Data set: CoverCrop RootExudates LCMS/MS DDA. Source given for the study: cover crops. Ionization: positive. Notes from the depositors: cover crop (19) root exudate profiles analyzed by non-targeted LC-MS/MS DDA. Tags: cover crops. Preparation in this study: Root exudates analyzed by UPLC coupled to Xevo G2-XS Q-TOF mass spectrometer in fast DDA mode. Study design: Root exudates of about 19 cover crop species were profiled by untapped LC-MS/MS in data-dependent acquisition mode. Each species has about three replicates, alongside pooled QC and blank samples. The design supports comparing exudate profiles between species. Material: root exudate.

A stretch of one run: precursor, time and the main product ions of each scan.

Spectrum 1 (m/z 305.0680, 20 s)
>15%: m/z 178.9175; 114.9903; 184.9655; 198.9413; 222.9097; 140.9727
<15%: m/z 155.9822; 148.9109; 179.9162; 114.9833; 140.9200; 86.9976; 241.8540; 228.9038; 110.9755; 115.9953; 182.9142; 204.9803

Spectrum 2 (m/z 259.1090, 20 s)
>15%: m/z 84.9605; 144.9110; 125.9425; 199.9426; 155.9565; 126.9390
<15%: m/z 200.9383; 156.9473; 124.9460; 126.9329; 155.9484; 172.9383; 156.9590; 200.9288; 144.9399; 199.9553; 148.9303

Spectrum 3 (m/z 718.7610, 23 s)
>15%: m/z 474.8335; 604.7905; 458.8534; 344.8756; 588.8337
<15%: m/z 588.8140; 214.9178; 608.7929; 588.7925; 590.8192; 458.8707; 459.8781; 478.8380; 605.8137; 645.7695; 718.7697; 588.4565; 475.8307

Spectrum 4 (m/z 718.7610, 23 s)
>15%: m/z 474.8336; 604.7923; 588.8143; 604.8162; 458.8634; 605.7908; 344.8737
<15%: m/z 589.8056; 475.8409; 214.9209; 605.8158; 718.7624; 672.8625; 572.8467; 362.1934; 615.8619; 631.7990; 610.7493

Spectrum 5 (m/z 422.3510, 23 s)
>15%: m/z 214.9168; 214.9290
<15%: m/z 219.9337; 276.9659; 211.9644; 221.9251; 170.9257; 216.9223; 378.0511; 278.9578; 137.0823; 263.0019; 218.9175; 205.9440; 278.9693; 236.9733; 264.9730; 362.0350

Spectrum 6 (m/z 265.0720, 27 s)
>15%: m/z 122.0601; 142.0528; 166.0482; 152.0375; 108.0447; 148.0401; 194.0471; 120.0444; 81.0354; 166.0573; 104.1051; 98.0257
<15%: m/z 94.0647; 126.0566; 96.0436; 87.0561; 122.0292; 122.0222

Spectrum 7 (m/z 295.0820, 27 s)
>15%: m/z 194.0458; 211.0687; 154.0477; 108.0514; 122.0553; 152.0328; 166.0535; 195.0779; 108.0419; 152.0429; 150.0591; 122.0650; 87.0552
<15%: m/z 178.0480; 167.0830; 197.0868; 195.0467; 96.0458

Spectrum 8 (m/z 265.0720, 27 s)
>15%: m/z 122.0601; 142.0502; 138.0538; 152.0340; 194.0437; 166.0490; 165.0671; 104.1076; 126.0537; 120.0465; 108.0429; 148.0383; 96.0467; 81.0315; 87.0555; 166.0595; 97.0262
<15%: m/z 170.0435

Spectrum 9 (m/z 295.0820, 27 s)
>15%: m/z 194.0454; 211.0677; 108.0440; 166.0477; 154.0483; 122.0624; 213.0936; 152.0349; 95.0505; 152.0751; 211.0793; 116.0731; 165.0632; 178.0547; 150.0578; 196.0621; 134.0571; 87.0550

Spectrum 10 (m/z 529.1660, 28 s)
>15%: m/z 211.0714; 229.0823; 247.0930; 194.0456
<15%: m/z 167.0827; 165.0681; 212.0735; 166.0512; 81.0336; 87.0561; 133.0654; 122.0598

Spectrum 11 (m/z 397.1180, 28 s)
>15%: m/z 211.0747; 165.0673; 194.0441; 248.1107; 138.0545; 248.1207; 167.0815; 230.1047; 81.0338; 122.0599; 166.0479; 211.0860; 212.0774; 229.0788
<15%: m/z 150.0538; 133.0600; 380.1443; 116.0842

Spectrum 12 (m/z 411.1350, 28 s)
>15%: m/z 208.0588; 81.0335; 130.0501; 225.0883; 180.0686; 226.0733; 179.0806; 138.0560; 164.0719; 243.1018; 125.0732; 136.0790
<15%: m/z 209.0638; 261.1074; 157.0617; 142.0537; 140.0392; 139.0556

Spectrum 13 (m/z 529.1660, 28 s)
>15%: m/z 211.0714; 247.0942; 229.0831; 194.0481
<15%: m/z 167.0813; 229.0997; 165.0672; 81.0322; 212.0852; 166.0496; 150.0580; 122.0600; 175.1085; 87.0521; 248.0929; 230.0899

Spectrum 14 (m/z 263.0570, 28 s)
>15%: m/z 116.0823; 130.0508; 118.0491; 112.0537; 117.0657; 129.0687; 130.0621; 101.0759; 162.0845; 72.0450; 102.0552; 120.0695; 84.0539; 102.0712; 84.0468; 102.0648; 113.0561
<15%: m/z 162.0933

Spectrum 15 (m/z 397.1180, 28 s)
>15%: m/z 138.0572; 248.1143; 230.1033; 211.0712; 248.1270; 165.0673
<15%: m/z 194.0481; 229.0910; 261.1651; 212.0779; 130.0521; 116.0782; 93.0750; 229.0802; 182.0840; 108.0801; 113.0791; 152.0824

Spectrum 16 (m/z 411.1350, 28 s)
>15%: m/z 208.0603; 81.0334; 138.0567; 208.0687; 130.0517; 180.0668; 179.0778; 179.0879; 164.0756; 81.0393; 225.0884; 262.1342; 243.1017; 162.0545; 244.1176; 125.0720
<15%: m/z 157.0692; 139.0557

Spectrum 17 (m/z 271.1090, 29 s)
>15%: m/z 138.0658; 170.0923; 110.0716; 152.0813; 112.0768; 128.0840; 170.1004
<15%: m/z 128.1430; 102.0547; 125.0748; 82.0678; 124.0886; 136.0863; 139.0743; 137.0737; 74.0616; 121.0421; 111.0792

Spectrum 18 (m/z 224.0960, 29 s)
>15%: m/z 162.0924; 122.0966; 134.0977; 180.1017; 164.1089; 135.1036
<15%: m/z 121.0885; 160.1135; 106.0659; 163.0888; 91.0549; 136.0807; 108.0851; 180.1142; 136.1093; 79.0553; 123.1058; 93.0718

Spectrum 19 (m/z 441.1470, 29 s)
>15%: m/z 213.0867; 255.0993; 144.0654; 180.0676; 273.1086; 225.0867; 291.1190; 196.0612; 110.0591; 170.0825; 134.0671
<15%: m/z 116.0711; 110.0672; 198.0766; 177.1015; 146.0469; 208.0595; 147.0776

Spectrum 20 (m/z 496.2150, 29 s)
>15%: m/z 214.1437; 478.2279; 232.1544; 479.2314
<15%: m/z 215.1493; 346.1843; 115.0394

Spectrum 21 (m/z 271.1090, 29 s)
>15%: m/z 138.0664; 170.0914; 112.0761; 152.0827; 110.0714
<15%: m/z 128.0814; 153.0922; 114.0933; 100.0540; 139.0531; 111.0556; 118.0524; 171.1019; 109.0642; 83.0543; 94.0676; 72.0450; 139.0792

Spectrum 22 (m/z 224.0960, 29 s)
>15%: m/z 162.0922; 122.0961; 180.1043; 134.0960
<15%: m/z 135.1067; 122.1059; 145.0903; 160.1121; 181.1068; 163.0948; 121.0874; 135.1001; 164.1077; 134.1048; 106.0668; 91.0530; 136.1112; 152.1049

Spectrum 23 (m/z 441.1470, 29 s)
>15%: m/z 255.0943; 213.0873; 144.0681; 255.1089; 273.1106; 225.0890; 249.1109; 291.1188; 196.0687; 134.0633; 110.0624; 208.0582; 180.0644; 196.0617; 256.1016; 112.0413; 262.1282; 160.0779

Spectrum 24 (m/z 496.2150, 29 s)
>15%: m/z 214.1438; 478.2281; 232.1549; 479.2328
<15%: m/z 215.1491; 346.1877

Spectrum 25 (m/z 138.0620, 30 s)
>15%: m/z 94.0653; 95.0724; 108.0811; 77.0391
<15%: m/z 91.0543; 96.0802; 92.0504; 93.0687; 110.0964; 80.0494; 123.0679; 120.0816; 122.0594; 109.0877; 79.0539; 136.0751; 93.0574; 67.0515

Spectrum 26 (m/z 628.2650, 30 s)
>15%: m/z 610.2703; 214.1445; 611.2755
<15%: m/z 232.1563

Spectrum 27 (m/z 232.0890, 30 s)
>15%: m/z 214.1453; 132.0664; 85.0291; 114.0575; 186.1135; 104.1075; 168.1018; 83.0851; 131.0594; 72.0442
<15%: m/z 159.1038; 87.0310; 121.0880; 86.0985; 122.0965; 114.0926; 115.0564; 182.1281

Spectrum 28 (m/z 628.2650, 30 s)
>15%: m/z 610.2714; 214.1447; 611.2734; 232.1556
<15%: m/z 346.1850; 364.2011

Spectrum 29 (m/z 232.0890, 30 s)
>15%: m/z 214.1437; 132.0634; 85.0289; 132.0711; 72.0443
<15%: m/z 114.0546; 114.0628; 83.0861; 85.0345; 186.1073; 55.0533; 215.1521; 84.0845; 87.0337; 83.0919; 84.0477; 68.0493; 83.0817

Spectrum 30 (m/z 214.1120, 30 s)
>15%: m/z 72.0458; 132.0642; 114.0540; 85.0266; 98.0999; 85.0323; 55.0561; 83.0841; 98.0622; 132.0810; 110.0969; 55.0517
<15%: m/z 83.0902; 87.0424; 96.0432; 137.1094; 102.0536; 133.0759

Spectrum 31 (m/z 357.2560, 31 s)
>15%: m/z 114.0923; 227.1750; 322.2500; 213.1970; 340.2614; 244.2040; 100.1126; 209.1641; 241.1617; 189.0925; 128.0758; 229.9510; 112.1083; 226.1499
<15%: m/z 226.1376; 131.1179; 339.2744; 124.0810

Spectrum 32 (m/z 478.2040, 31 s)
>15%: m/z 214.1441
<15%: m/z 215.1549; 346.1938; 196.1391; 132.0760; 214.1673; 245.1005; 434.2722

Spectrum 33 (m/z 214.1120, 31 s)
>15%: m/z 85.0287; 114.0555; 132.0639; 72.0446; 83.0857; 132.0704
<15%: m/z 72.0488; 129.0620; 98.0992; 96.0856; 94.0672; 117.0663; 68.0463; 112.1178; 86.0607; 171.1507; 84.0469; 133.0661

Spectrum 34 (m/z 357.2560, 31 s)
>15%: m/z 114.0900; 213.1941; 227.1760; 244.2009; 209.1638; 100.1129; 100.1179; 340.2595; 131.1167
<15%: m/z 322.2516; 213.2133; 261.1996; 112.1122; 122.0786; 199.0727; 154.1247; 258.0862; 293.1336

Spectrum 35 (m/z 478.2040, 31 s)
>15%: m/z 214.1458
<15%: m/z 215.1477; 346.1833; 115.0385; 138.0596; 97.0275; 386.9969; 196.1415

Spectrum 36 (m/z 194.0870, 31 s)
>15%: m/z 122.0960; 148.1117; 121.0883; 149.1152; 135.1039; 120.0812; 134.0964
<15%: m/z 106.0656; 121.0992; 123.1006; 179.0905; 176.1099; 107.0714; 136.0773; 135.0433; 162.0916; 77.0406; 136.1105

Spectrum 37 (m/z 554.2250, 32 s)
>15%: m/z 536.2428; 214.1396; 232.1546
<15%: m/z 346.1860; 537.2228; 537.2452; 231.0423; 113.0334; 135.0722; 214.1562; 464.2117; 364.1859; 102.0586; 495.1849; 538.2338; 362.0681; 133.0476; 149.0546

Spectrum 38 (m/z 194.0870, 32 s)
>15%: m/z 122.0975; 148.1122; 149.1182
<15%: m/z 121.0928; 134.0974; 135.1071; 121.0858; 179.0931; 123.1037; 120.0839; 146.1005; 121.1012; 176.1051; 147.0698; 162.0879; 106.0701

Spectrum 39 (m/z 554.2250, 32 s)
>15%: m/z 536.2277; 536.2492; 214.1443; 232.1568; 97.0291; 405.1799; 215.1461; 214.1529
<15%: m/z 196.1474; 216.1266; 255.0499; 216.1561; 365.1052; 537.2422; 351.9844; 184.0620; 219.0766; 424.0283

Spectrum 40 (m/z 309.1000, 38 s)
>15%: m/z 170.0816; 134.0598; 213.0879; 96.0445; 144.0659; 152.0694; 196.0581; 136.0764; 98.0622; 102.0548; 118.0498; 180.0665; 195.0771
<15%: m/z 198.0749; 196.0688; 116.0767; 72.0455; 122.0585

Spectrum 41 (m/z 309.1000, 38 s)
>15%: m/z 170.0816; 134.0612; 144.0661; 96.0458; 213.0897; 118.0510; 98.0610; 152.0699; 154.0883
<15%: m/z 196.0602; 134.0694; 136.0750; 180.0638; 198.0740; 81.0340; 108.0457; 116.0736; 165.0643

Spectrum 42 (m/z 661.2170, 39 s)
>15%: m/z 211.0742; 247.0929; 229.0829
<15%: m/z 194.0465; 379.1342; 212.0726; 230.0815; 167.0851; 230.0946; 397.1515; 361.1425; 493.1724; 165.0722; 265.1035; 289.1105; 266.1061; 248.0880; 248.0993

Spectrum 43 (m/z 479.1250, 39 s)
>15%: m/z 377.1095; 377.0967; 421.4209; 199.0707; 436.1331; 303.0944; 173.0606; 215.0641; 461.1134; 258.0501; 194.0818; 434.0963; 202.0670; 221.1305; 258.0850; 305.0938; 378.1012; 403.1512

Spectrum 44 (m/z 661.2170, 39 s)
>15%: m/z 211.0726; 247.0930; 229.0815; 379.1391
<15%: m/z 265.1054; 212.0782; 194.0491; 361.1295; 167.0877; 165.0674; 511.1809; 248.0945; 493.1640; 212.0710; 81.0363; 167.0774; 343.1107

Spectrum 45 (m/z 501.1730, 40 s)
>15%: m/z 255.0974; 303.1290; 285.1107; 130.0928; 144.0705
<15%: m/z 210.0772; 213.0909; 483.2011; 165.0661; 219.1027; 196.0691; 321.1326; 258.1177; 115.0408; 165.9718; 465.1617; 177.0965; 280.0748

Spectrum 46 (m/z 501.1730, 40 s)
>15%: m/z 255.0988; 218.1005; 210.0808; 219.1121; 363.9391; 321.1281; 213.0876; 465.1769; 483.1834; 211.1169; 279.1241
<15%: m/z 236.1128; 256.1064; 309.1436; 288.1761; 177.0858; 214.0935; 111.0536

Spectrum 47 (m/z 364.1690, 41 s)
>15%: m/z 214.1446
<15%: m/z 346.1846; 132.0667; 215.1474; 232.1580

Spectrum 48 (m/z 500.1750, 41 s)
>15%: m/z 218.1028; 255.0957; 482.1989; 236.1124; 350.1511
<15%: m/z 303.1252; 200.0878; 182.0807; 303.1122; 200.1013; 483.1965; 115.0379; 369.1738; 86.0600; 196.0595; 213.0821; 210.0809; 219.1051

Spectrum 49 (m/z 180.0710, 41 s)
>15%: m/z 135.1062; 120.0810; 136.1093; 121.0847; 134.0962; 122.1018; 109.0795; 106.0674
<15%: m/z 121.0908; 138.0570; 93.0716; 91.0581; 122.0583; 91.0522; 94.0701; 125.0710; 119.0368; 123.1059

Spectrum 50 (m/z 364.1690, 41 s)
>15%: m/z 214.1443; 346.1869
<15%: m/z 232.1554; 132.0672; 215.1483

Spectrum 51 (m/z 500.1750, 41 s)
>15%: m/z 218.1038; 255.0959; 236.1168; 285.1120; 303.1186; 210.0835; 482.1962
<15%: m/z 144.0675; 182.0841; 285.1042; 115.0404; 483.1963; 81.0387; 152.0940; 177.0881; 200.0916; 164.0721; 120.0650

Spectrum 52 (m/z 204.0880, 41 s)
>15%: m/z 99.0451; 114.9993; 101.0225; 99.0391; 145.0537; 114.9934
<15%: m/z 145.0450; 98.0363; 100.0534; 126.0596; 145.0589; 105.0133; 95.0055; 84.0468; 144.1039; 187.0869; 56.0506; 108.0836

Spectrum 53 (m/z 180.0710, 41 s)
>15%: m/z 135.1038; 120.0793; 122.0981; 135.1140; 134.0981
<15%: m/z 108.0778; 138.0583; 162.0961; 136.1143; 94.0676; 98.9652; 123.0972; 79.0555; 134.1049; 91.0491; 121.0895; 120.0876; 88.0373

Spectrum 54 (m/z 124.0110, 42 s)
>15%: m/z 78.0344; 80.0502
<15%: m/z 81.0538; 79.0486; 79.0373; 81.0585; 79.0418; 77.0399

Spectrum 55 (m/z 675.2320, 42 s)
>15%: m/z 225.0879; 261.1075; 243.0985; 279.1190; 208.0605
<15%: m/z 279.1316; 411.1620; 393.1607; 226.0813; 262.1107; 657.2407; 162.0608; 226.0927; 179.0804; 244.0818; 280.1175; 204.0878; 147.0783

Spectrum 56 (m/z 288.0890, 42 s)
>15%: m/z 130.0501; 114.0554; 84.0450
<15%: m/z 142.0492; 115.0618

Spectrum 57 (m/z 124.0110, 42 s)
>15%: m/z 78.0333; 80.0494; 78.0395
<15%: m/z 81.0542; 79.0400; 106.0273; 94.0682; 94.0624

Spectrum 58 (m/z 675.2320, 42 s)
>15%: m/z 225.0881; 261.1085; 243.0976; 279.1221; 208.0598; 657.2318
<15%: m/z 262.0909; 393.1670; 208.0692; 226.0786; 244.0858; 411.1637; 393.1451; 280.1226; 81.0333; 180.0670; 262.1092; 179.0791

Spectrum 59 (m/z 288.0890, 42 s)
>15%: m/z 130.0494; 84.0453; 114.0556
<15%: m/z 142.0509

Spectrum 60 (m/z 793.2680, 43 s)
>15%: m/z 211.0712; 247.0939; 229.0831; 265.1048; 379.1333
<15%: m/z 361.1241; 194.0554; 776.2606; 643.2191; 775.2839; 212.0773; 511.1848; 212.0701; 194.0421; 661.2339; 397.1367; 775.2557; 397.1534
